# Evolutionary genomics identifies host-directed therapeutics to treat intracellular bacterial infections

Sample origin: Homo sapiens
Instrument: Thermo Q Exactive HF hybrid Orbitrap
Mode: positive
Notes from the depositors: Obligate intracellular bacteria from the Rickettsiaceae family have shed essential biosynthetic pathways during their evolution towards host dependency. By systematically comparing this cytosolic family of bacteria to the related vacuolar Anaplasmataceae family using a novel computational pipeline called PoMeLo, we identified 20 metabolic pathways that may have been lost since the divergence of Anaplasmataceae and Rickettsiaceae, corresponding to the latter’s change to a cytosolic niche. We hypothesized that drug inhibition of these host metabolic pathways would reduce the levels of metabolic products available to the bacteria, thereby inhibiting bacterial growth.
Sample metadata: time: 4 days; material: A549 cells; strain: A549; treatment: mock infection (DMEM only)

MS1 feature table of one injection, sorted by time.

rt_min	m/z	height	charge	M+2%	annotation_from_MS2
4.35	701.5586	6.8e8	1	11	SM 34:2;O2, C39H77N2O6P [M+H]+
4.35	1379.0581	2.6e7	1	36
4.38	716.5213	2.2e7	1	12	C39H75NO8P+
4.39	804.5530	5.6e7	1	16	PC 38:7, C46H78NO8P [M+H]+
4.39	790.5589	1.8e7	1	13
4.40	726.5039	1.4e7	1	-	C38H74NNaO8P+
4.42	704.5220	1.8e9	1	11	C38H74NO8P [M+H]+
4.42	1408.0356	9.9e7	1	37
4.44	876.5587	3.4e7	1	-
4.45	852.5590	3.3e7	1	-	PI 34:2, C43H79O13P [M+NH4]+
4.45	575.5025	1.4e7	1	10
4.45	742.5369	1.3e7	1	15	C41H77NO8P+
4.46	677.5588	4.8e7	1	9	SM 32:0;O2, C37H77N2O6P [M+H]+
4.47	754.5374	1.5e8	1	12
4.49	902.5746	7.8e7	1	15	PI 38:5, C47H81O13P [M+NH4]+
4.49	625.5187	1.3e7	1	-
4.49	885.5472	1.4e7	1	-	C47H81O13P [M+H]+
4.51	1434.0515	9.7e7	1	43
4.53	734.4956	5.8e7	1	14	PS 32:1, C38H72NO10P [M+H]+
4.53	692.5219	1.6e7	1	-	PC 29:0, C37H74NO8P [M+H]+
4.54	301.7953	1.2e7	-	-
4.54	689.5588	2.7e8	1	11
4.55	830.5684	1.2e7	1	18
4.56	1510.0829	1.6e7	1	-
4.58	1460.0669	1.7e8	1	41
4.59	730.5376	2.3e9	1	12
4.59	760.5115	5.0e7	1	-	PS 34:2, C40H74NO10P [M+H]+
4.62	692.5220	6.8e7	1	11
4.65	780.5530	1.4e8	1	-	PC 36:5, C44H78NO8P [M+H]+
4.65	1486.0829	5.4e7	1	46
4.66	664.5270	3.1e7	1	11	PC O-28:0, C36H74NO7P [M+H]+
4.70	738.5061	5.0e7	1	15
4.70	1448.0680	1.2e7	1	43
4.73	756.5531	9.2e8	1	12
4.73	1512.0973	2.2e7	1	51
4.73	808.5734	2.2e7	1	6
4.74	688.4906	4.6e7	1	-
4.75	792.5742	4.0e7	1	-
4.75	786.5271	1.4e7	-	-
4.75	768.5525	2.1e7	1	14
4.75	339.2888	1.7e7	1	-	C21H39O3+
4.77	688.5270	2.4e7	1	-
4.77	690.5427	8.7e7	1	10	PC O-30:1, C38H76NO7P [M+H]+
4.79	744.5531	1.7e8	1	13	C41H79NO8P+
4.79	636.4957	2.6e7	1	8
4.79	1474.0835	1.5e7	1	45
4.79	740.5580	1.5e7	1	21	PC O-34:4, C42H78NO7P [M+H]+
4.80	718.5374	2.9e8	1	11
4.80	714.5061	2.0e7	1	10
4.81	601.5188	1.8e7	1	-
4.81	794.5718	1.2e7	1	16
4.82	878.5749	6.2e7	1	16	PI 36:3, C45H81O13P [M+NH4]+
4.82	861.5485	1.2e7	1	16
4.83	1460.1241	2.7e7	-	-
4.83	1433.1035	1.3e7	1	53
4.86	703.5746	3.2e9	1	11
4.86	1406.1411	1.4e8	1	43
4.86	704.6347	1.4e7	-	-
4.87	1447.1174	1.2e7	1	-
4.87	1459.1202	3.0e7	-	-
4.87	1461.1280	1.3e7	-	-
4.89	1409.1032	5.0e7	1	34
4.90	806.5690	1.7e8	1	-	PC 38:6, C46H80NO8P [M+H]+
4.90	764.5586	2.5e7	1	-	C44H78NO7P [M+H]+
4.90	1512.0987	2.1e7	1	-
4.90	764.5216	2.0e7	1	19
4.91	1462.0827	3.9e7	1	-
4.92	836.5432	1.7e7	1	-	PS 40:6, C46H78NO10P [M+H]+
4.92	854.5753	1.7e7	1	-
4.94	1412.0675	2.7e8	1	39
4.94	1488.0989	4.4e7	1	48
4.94	1422.0893	1.6e7	1	52
4.94	1538.1155	1.7e7	1	-
4.94	1450.0837	1.2e7	1	41
4.95	706.5378	2.8e9	1	11
4.95	716.5582	1.3e8	1	11
4.95	1438.0830	9.5e7	1	38
4.95	790.5731	3.1e7	1	-	PC O-38:7, C46H80NO7P [M+H]+
4.95	714.5426	2.4e7	1	-
4.96	782.5690	4.2e8	1	14
4.96	832.5846	1.7e8	1	17	PC 40:7, C48H82NO8P [M+H]+
4.96	742.5738	5.1e7	1	-	PC O-34:3, C42H80NO7P [M+H]+
4.96	770.5688	4.5e7	1	17	C43H81NO8P+
4.96	738.6464	4.4e7	1	9
4.96	880.5895	1.7e7	1	24	PI 36:2, C45H83O13P [M+NH4]+
4.97	690.5431	9.4e7	1	12	PC O-30:1, C38H76NO7P [M+H]+
4.97	729.5904	7.6e7	1	11	C41H81N2O6P [M+H]+
4.97	808.5814	5.2e7	1	16
4.97	678.5434	3.5e7	1	12	PC O-29:0, C37H76NO7P [M+H]+
4.97	792.5878	2.4e7	1	-
4.97	740.5582	1.6e7	1	-	PC O-34:4, C42H78NO7P [M+H]+
4.97	904.5910	8.6e7	-	-
4.97	627.5351	1.5e7	-	-
4.98	766.5747	7.7e7	1	15
4.99	732.5539	3.7e9	1	12
4.99	905.5939	4.7e7	1	-
4.99	301.7883	1.8e7	-	-
5.00	1464.0999	5.3e8	1	44
5.00	1498.1211	1.2e7	1	52
5.01	887.5633	1.4e7	-	-
5.03	1494.0690	1.6e7	1	58
5.04	762.5276	1.0e8	1	16	PS 34:1, C40H76NO10P [M+H]+
5.04	1514.1153	4.4e7	1	-
5.05	782.5690	4.0e8	1	13
5.06	792.5893	2.2e7	-	-	PC O-38:6, C46H82NO7P [M+H]+
5.06	766.5574	1.5e7	-	-
5.07	1540.1305	3.1e7	1	-
5.08	705.5904	1.5e8	1	10	SM 34:0;O2, C39H81N2O6P [M+H]+
5.08	812.5429	3.0e7	1	14
5.09	1490.1148	1.7e8	1	47
5.10	722.5118	3.3e7	1	-
5.12	1520.0834	1.2e7	-	-
5.14	721.5571	1.5e7	-	-
5.14	1521.0896	1.4e7	1	44
5.15	808.5844	1.5e8	1	-
5.15	790.5744	2.8e7	1	-
5.15	700.5717	2.5e7	1	12	HexCer 34:1;O2, C40H77NO8 [M+H]+
5.15	790.5384	2.2e7	1	11
5.15	1566.1472	1.2e7	1	-
5.16	748.5277	1.4e7	1	-
5.16	740.5587	2.9e7	1	-	PC O-34:4, C42H78NO7P [M+H]+
5.16	704.5577	2.1e7	1	12	PC O-31:1, C39H78NO7P [M+H]+
5.18	758.5691	2.9e9	1	13
5.18	1516.1304	1.9e8	1	47
5.19	1448.0801	2.0e7	1	39
5.20	690.5065	8.9e7	1	11
5.20	788.5429	7.5e7	1	-	PS 36:2, C42H78NO10P [M+H]+
5.20	1542.1461	6.4e7	1	52
5.20	770.5680	2.9e7	1	-	C43H81NO8P+
5.20	816.5896	2.1e7	1	-	PC O-40:8, C48H82NO7P [M+H]+
5.20	717.5910	2.0e7	1	13	SM 35:1;O2, C40H81N2O6P [M+H]+
5.21	690.5427	1.5e8	1	-	PC O-30:1, C38H76NO7P [M+H]+
5.21	1498.0838	1.6e7	1	-
5.21	301.7879	1.2e7	-	-
5.23	730.5738	1.2e7	1	-	C41H81NO7P+
5.24	740.5224	1.5e8	1	13	C41H75NO8P+
5.24	1474.0962	1.4e7	1	-
5.24	1524.1086	1.2e7	1	-
5.25	784.5847	1.1e9	1	13
5.25	792.5894	2.0e8	1	16	PC O-38:6, C46H82NO7P [M+H]+
5.25	720.5536	1.2e8	1	11	PC 31:0, C39H78NO8P [M+H]+
5.25	1568.1612	2.3e7	1	58
5.25	930.6062	1.3e7	1	-
5.26	742.5745	1.6e8	1	-	PC O-34:3, C42H80NO7P [M+H]+
5.26	716.5226	1.5e8	1	10	C39H75NO8P+
5.26	834.6004	5.4e7	-	-	PC 40:6, C48H84NO8P [M+H]+
5.26	796.5840	2.9e7	1	13	C45H83NO8P+
5.27	1500.1340	1.5e7	1	-
5.28	906.6064	6.7e7	1	16	PI 38:3, C47H85O13P [M+NH4]+
5.28	880.5907	3.3e7	1	17	PI 36:2, C45H83O13P [M+NH4]+
5.28	835.6036	2.7e7	1	-
5.28	629.5501	1.3e7	-	-
5.30	692.5589	4.9e8	1	10	PC O-30:0, C38H78NO7P [M+H]+
5.30	818.6053	7.7e7	1	18	PC O-40:7, C48H84NO7P [M+H]+
5.30	1450.1229	1.5e7	1	54
5.30	752.6072	1.3e7	-	-
5.31	753.6134	1.8e8	1	11
5.31	1550.1432	1.2e7	1	-
5.31	766.5377	2.2e8	1	14	C43H77NO8P+
5.32	766.5745	2.6e8	1	-	PC O-36:5, C44H80NO7P [M+H]+
5.33	746.5695	4.9e8	1	12
5.33	776.5445	1.4e7	1	-	PS 35:1, C41H78NO10P [M+H]+
5.33	1531.1539	1.2e7	-	-
5.33	1504.1448	1.5e7	1	-
5.34	860.6161	2.1e7	1	19
5.35	748.5274	2.6e8	1	12
5.35	1530.1528	1.4e7	-	-
5.36	792.5896	1.3e8	1	-	PC O-38:6, C46H82NO7P [M+H]+
5.37	698.5118	8.1e7	1	11
5.37	1502.1509	3.1e7	1	-
5.37	814.5588	2.9e7	1	15
5.37	1476.1366	2.0e7	1	45
5.37	1466.0853	1.2e7	1	43
5.38	716.5587	4.6e8	1	-	PC O-32:2, C40H78NO7P [M+H]+
5.38	1436.1394	3.4e7	1	40
5.38	1434.1269	2.7e7	1	-
5.39	772.5847	2.1e8	1	14	C43H83NO8P+
5.39	1490.1572	1.2e7	1	-
5.39	774.5429	4.1e7	1	-	C45H77NO7P+
5.41	1486.1581	2.3e7	1	48
5.43	768.5900	7.8e8	1	13	PC O-36:4, C44H82NO7P [M+H]+
5.43	810.6004	2.2e8	1	15	PC 38:4, C46H84NO8P [M+H]+
5.43	629.5503	5.9e7	1	12
5.43	906.6065	2.9e8	1	18	PI 38:3, C47H85O13P [M+NH4]+
5.43	889.5799	5.1e7	1	-
5.43	742.5378	3.8e7	1	-	C41H77NO8P+
5.45	301.7909	1.4e7	-	-
5.46	794.6055	3.9e8	1	15	PC O-38:5, C46H84NO7P [M+H]+
5.48	718.5746	2.2e9	1	12
5.48	1512.1733	3.2e7	1	48
5.49	1436.1413	9.2e7	1	48	C80H161N2O14P2+
5.49	301.7951	1.4e7	-	-
5.50	820.6213	2.1e7	1	-	PC O-40:6, C48H86NO7P [M+H]+
5.50	706.5739	1.9e7	1	-	PC O-31:0, C39H80NO7P [M+H]+
5.50	1462.1577	3.7e7	1	51
5.50	1502.1523	3.3e7	1	-
5.51	674.5121	5.4e7	1	10
5.52	731.6063	1.1e8	1	14	SM 36:1;O2, C41H83N2O6P [M+H]+
5.52	834.6005	5.0e7	1	-	PC 40:6, C48H84NO8P [M+H]+
5.52	1442.0950	3.6e7	1	43
5.52	798.6001	2.9e7	1	12	C45H85NO8P+
5.52	1508.1038	1.8e7	1	-
5.52	1528.1679	1.8e7	1	-
5.53	744.5898	6.0e8	1	12
5.53	1448.0472	4.6e7	1	45
5.53	1452.1378	2.2e7	1	52
5.53	704.5589	1.3e7	1	-	PC O-31:1, C39H78NO7P [M+H]+
5.54	724.5277	6.8e8	1	12
5.54	1518.1460	2.1e7	1	-
5.55	1478.1520	4.5e7	1	45
5.55	882.6064	1.4e7	1	-	PI 36:1, C45H85O13P [M+NH4]+
5.56	1458.0891	7.3e7	1	45
5.56	734.5694	1.9e9	1	12
5.56	1468.1299	9.9e7	1	46
5.56	836.6156	2.9e7	1	-
5.56	1544.1621	1.9e7	1	-
5.56	756.5903	1.6e7	1	-	C43H83NO7P+
5.56	1474.0631	1.3e7	1	45
5.58	770.6049	8.6e7	1	10
5.59	1494.1464	1.1e8	1	46
5.59	1484.1044	4.3e7	1	46
5.59	1504.1677	2.1e7	1	41
5.59	750.5431	1.5e8	1	13
5.59	730.5745	1.4e7	1	-	C41H81NO7P+
5.59	1570.1783	1.2e7	1	43
5.61	1510.1207	2.7e7	1	51
5.61	706.5741	1.2e7	1	14	PC O-31:0, C39H80NO7P [M+H]+
5.64	760.5851	3.9e9	1	13
5.64	1520.1624	3.9e8	1	47
5.64	790.5588	1.1e8	1	-
5.64	1550.1321	3.2e7	1	56
5.68	301.7872	1.4e7	-	-
5.69	1546.1783	1.7e8	1	51
5.71	810.6005	1.2e8	1	-	PC 38:4, C46H84NO8P [M+H]+
5.71	700.5277	3.1e7	1	-
5.71	301.7922	1.8e7	-	-
5.71	712.5271	1.2e7	1	-
5.72	792.5554	3.6e7	1	-
5.73	786.6008	3.0e9	1	14
5.73	1572.1937	1.4e8	1	50
5.73	742.5383	4.5e7	-	-
5.73	836.6159	3.6e7	1	-
5.73	1530.1855	1.5e7	-	-
5.75	744.5902	9.0e7	1	13
5.75	538.5195	5.7e7	1	7	Cer 34:1;O2, C34H67NO3 [M+H]+
5.75	743.5417	1.9e7	-	-
5.76	520.5088	3.4e7	-	-	Cer 34:1;O2, C34H67NO3 [M+H-H2O]+
5.76	1556.1984	2.0e7	1	41
5.76	1531.1886	1.6e7	1	-
5.76	738.5437	1.5e7	-	-
5.76	862.6322	1.2e7	-	-	PC 42:6, C50H88NO8P [M+H]+
5.78	692.5221	1.7e7	1	-	PE 32:0, C37H74NO8P [M+H]+
5.78	1536.1315	1.5e7	1	62
5.78	1554.1671	1.4e7	1	-
5.79	750.5435	1.1e8	1	-
5.79	748.5852	7.4e7	1	11	PC 33:0, C41H82NO8P [M+H]+
5.79	908.6217	2.0e7	1	21	PI 38:2, C47H87O13P [M+NH4]+
5.80	768.5905	1.6e8	1	-	PC O-36:4, C44H82NO7P [M+H]+
5.80	758.6053	3.5e7	1	-	C43H85NO7P+
5.80	818.6073	2.8e7	1	-
5.80	817.5783	1.2e7	-	-
5.81	776.5591	1.9e7	-	-	C45H79NO7P+
5.82	812.6160	4.8e8	1	15	PC 38:3, C46H86NO8P [M+H]+
5.82	732.5898	4.0e7	1	9	PC O-33:1, C41H82NO7P [M+H]+
5.83	726.5431	6.5e7	1	15
5.83	816.5747	2.4e7	-	-	PS 38:2, C44H82NO10P [M+H]+
5.84	718.5383	4.2e8	1	11
5.84	794.6052	9.0e7	1	-	PC O-38:5, C46H84NO7P [M+H]+
5.84	1504.1400	3.0e7	1	47
5.84	1436.0638	2.1e7	1	43
5.84	1530.1644	1.6e7	1	-
5.85	774.6004	1.6e8	1	13
5.85	577.5188	1.5e7	1	10	C37H69O4+
5.86	798.5950	1.4e7	1	-
5.86	718.5740	3.9e8	1	-
5.87	1486.0846	3.6e7	1	46
5.87	1554.1469	1.7e7	1	-
5.88	820.6209	4.4e7	1	-	PC O-40:6, C48H86NO7P [M+H]+
5.89	934.6378	1.2e7	1	-	PI 40:3, C49H89O13P [M+NH4]+
5.90	1539.1538	1.2e7	-	-
5.90	768.5539	7.5e8	1	13
5.90	770.6053	4.3e8	1	-
5.90	1536.0997	5.3e7	1	46
5.90	627.5346	1.2e7	1	-
5.91	1512.1039	4.5e7	1	34
5.93	744.5540	2.8e8	1	12	C41H79NO8P+
5.93	1488.1451	2.7e7	1	-
5.94	744.5899	7.9e8	1	-
5.94	796.6209	2.0e8	1	14
5.94	822.6356	2.7e7	1	-	PC O-40:5, C48H88NO7P [M+H]+
5.94	794.5685	1.7e7	1	-
5.94	836.6163	1.7e7	-	-
5.94	1515.1850	1.5e7	-	-
5.95	1464.1731	4.3e7	1	-
5.96	1440.1743	4.0e7	1	41
5.96	1490.1905	3.4e7	1	-
5.96	1514.1847	1.5e7	-	-
5.97	720.5903	1.4e9	1	11
5.97	794.6057	1.1e8	1	-	PC O-38:5, C46H84NO7P [M+H]+
5.97	537.5355	1.4e7	1	-
5.98	301.7915	1.4e7	-	-
5.99	1466.1887	5.9e7	1	44
6.00	1516.2043	2.3e7	1	-
6.00	1532.1995	1.4e7	1	40
6.00	842.5899	1.4e7	1	14
6.00	800.6160	7.2e7	-	-	C45H87NO8P+
6.00	776.5583	6.7e7	1	-	C45H79NO7P+
6.00	1558.2143	1.2e7	1	51
6.03	663.4536	9.5e7	1	10
6.03	680.4804	8.8e7	1	12
6.03	764.5741	4.8e7	1	19
6.03	1472.1431	4.1e7	1	45
6.04	726.5434	2.7e8	1	-
6.04	1492.2045	1.4e8	1	47
6.04	750.5585	4.3e7	1	-
6.04	801.6186	3.6e7	-	-
6.04	1409.0526	1.3e7	1	44
6.04	746.6058	2.6e9	1	12
6.05	1498.1575	1.9e7	1	49
6.06	756.5535	1.4e7	-	-	C42H79NO8P+
6.08	1518.2193	6.3e7	1	47
6.08	784.6205	2.4e7	-	-	C45H87NO7P+
6.08	1542.2203	2.2e7	1	-
6.09	732.5905	1.2e7	1	-	PC O-33:1, C41H82NO7P [M+H]+
6.10	796.6212	2.6e8	1	-
6.10	785.6241	1.3e7	-	-
6.10	772.6213	1.1e9	1	13	PC O-36:2, C44H86NO7P [M+H]+
6.10	822.6369	6.2e7	1	15	PC O-40:5, C48H88NO7P [M+H]+
6.10	1544.2336	3.9e7	1	41
6.10	1568.2358	1.5e7	1	56
6.13	1474.1588	1.7e7	1	46
6.14	794.5691	2.0e7	1	-	C45H81NO8P+
6.14	826.6319	2.0e7	1	15
6.14	782.6056	1.4e7	1	-
6.14	759.6083	1.2e7	-	-
6.15	848.6526	1.4e7	1	19	PC O-42:6, C50H90NO7P [M+H]+
6.15	1404.0802	1.8e7	1	47
6.16	732.5540	2.4e7	-	-
6.16	864.6475	1.9e7	1	-	PC 42:5, C50H90NO8P [M+H]+
6.16	702.5435	4.1e8	1	10
6.16	734.6058	5.3e7	1	12	PC O-33:0, C41H84NO7P [M+H]+
6.17	812.6163	3.2e8	1	-	PC 38:3, C46H86NO8P [M+H]+
6.18	838.6320	7.7e7	1	17
6.18	733.5575	1.2e7	-	-
6.19	798.6365	1.3e8	1	11	PC O-38:3, C46H88NO7P [M+H]+
6.19	1454.0945	2.8e7	1	51
6.19	752.5591	3.7e8	1	14
6.19	785.6538	8.0e7	1	15	SM 40:2;O2, C45H89N2O6P [M+H]+
6.19	1504.1080	1.5e7	1	59
6.20	759.6387	4.8e7	1	-	SM 38:1;O2, C43H87N2O6P [M+H]+
6.21	1514.1513	1.8e7	1	-
6.22	762.6007	6.8e8	1	13
6.22	728.5591	1.2e8	1	12
6.22	770.5691	4.7e7	1	14	C43H81NO8P+
6.22	778.5744	2.1e7	1	-
6.22	820.6216	1.9e7	1	-	C48H86NO7P [M+H]+
6.23	784.6209	1.9e7	-	-	C45H87NO7P+
6.23	1540.1665	1.6e7	1	-
6.23	1524.1870	1.5e7	1	47
6.23	1490.1513	1.3e7	1	-
6.25	1560.2308	1.4e7	1	44
6.25	1550.2096	4.1e7	1	47
6.26	758.6058	3.8e7	1	-	C43H85NO7P+
6.26	1516.1651	1.7e7	1	55
6.26	705.5624	1.3e7	1	-
6.27	811.6688	1.6e8	1	16	SM 42:3;O2, C47H91N2O6P [M+H]+
6.28	818.5907	1.7e7	1	-	PS 38:1, C44H84NO10P [M+H]+
6.28	788.6166	3.1e9	1	14	PC 36:1, C44H86NO8P [M+H]+
6.30	1576.2254	1.6e8	1	53
6.30	791.6251	8.1e7	1	2
6.31	788.7031	2.0e7	1	-
6.32	788.5496	1.5e7	1	-
6.35	1558.1779	3.1e7	1	49
6.35	823.6405	2.1e7	-	-
6.36	740.5589	1.7e7	1	-
6.37	1584.1942	1.2e7	1	53
6.37	814.6321	7.1e8	1	15	PC 38:2, C46H88NO8P [M+H]+
6.37	770.5699	3.4e8	1	13	C43H81NO8P+
6.37	796.5847	2.1e7	1	-	C45H83NO8P+
6.37	1540.1315	1.8e7	1	44
6.38	760.6215	8.5e7	1	12	PC O-35:1, C43H86NO7P [M+H]+
6.38	800.6443	3.5e7	-	-
6.38	844.6066	2.6e7	1	17	PS 40:2, C46H86NO10P [M+H]+
6.38	864.6474	1.6e7	1	-	PC 42:5, C50H90NO8P [M+H]+
6.39	584.5252	3.3e7	1	10	DG 32:1, C35H66O5 [M+NH4]+
6.40	798.6370	2.6e8	1	-	PC O-38:3, C46H88NO7P [M+H]+
6.40	524.5405	2.6e7	1	10
6.41	772.6216	7.9e7	1	13	PC O-36:2, C44H86NO7P [M+H]+
6.41	660.5563	1.6e7	-	-	DG 38:5, C41H70O5 [M+NH4]+
6.43	824.6523	7.3e7	1	-	PC O-40:4, C48H90NO7P [M+H]+
6.43	720.5543	2.9e7	1	11	C39H79NO8P+
6.43	776.6163	2.6e7	1	14	PC 35:0, C43H86NO8P [M+H]+
6.44	778.5750	4.2e7	1	-
6.45	822.6364	3.5e7	-	-	PC O-40:5, C48H88NO7P [M+H]+
6.45	610.5409	5.3e7	1	10
6.45	566.5510	1.5e7	1	-	Cer 36:1;O2, C36H71NO3 [M+H]+
6.46	811.6693	2.0e8	1	14	SM 42:3;O2, C47H91N2O6P [M+H]+
6.46	796.6218	1.8e8	1	-
6.47	840.6478	1.4e8	1	16
6.47	786.6379	3.1e7	1	-
